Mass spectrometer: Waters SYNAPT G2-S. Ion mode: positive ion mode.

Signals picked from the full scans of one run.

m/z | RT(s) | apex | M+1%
514.871 | 715 | 5.9e2 | -
831.671 | 715 | 3.4e2 | -
792.760 | 715 | 2.8e2 | -
559.094 | 715 | 2.6e2 | -
309.206 | 715 | 2.5e2 | -
177.103 | 715 | 2.2e2 | -
158.097 | 718 | 9.9e2 | -
315.178 | 718 | 8.3e2 | -
189.116 | 718 | 4.7e2 | -
353.208 | 718 | 3.8e2 | -
401.143 | 718 | 3.3e2 | -
194.128 | 718 | 3.3e2 | -
505.167 | 718 | 3.3e2 | -
126.086 | 718 | 3.1e2 | -
826.714 | 718 | 3.0e2 | -
438.854 | 718 | 2.6e2 | -
191.118 | 718 | 2.5e2 | -
108.950 | 718 | 2.2e2 | -
284.331 | 718 | 1.9e2 | -
846.684 | 718 | 1.8e2 | -
137.108 | 722 | 1.1e3 | -
243.123 | 722 | 5.7e2 | -
216.126 | 722 | 4.6e2 | -
359.204 | 722 | 3.4e2 | -
637.245 | 722 | 3.3e2 | -
164.129 | 722 | 2.4e2 | -
125.108 | 726 | 2.0e3 | -
133.077 | 726 | 5.6e2 | -
229.069 | 726 | 5.4e2 | -
452.836 | 726 | 5.2e2 | -
138.092 | 726 | 3.3e2 | -
290.848 | 726 | 2.0e2 | -
213.146 | 730 | 8.2e2 | -
124.076 | 730 | 4.0e2 | -
639.973 | 730 | 3.1e2 | -
241.105 | 730 | 3.1e2 | -
550.628 | 730 | 3.1e2 | -
121.040 | 730 | 2.9e2 | -
504.847 | 730 | 2.5e2 | -
109.077 | 735 | 6.3e2 | -
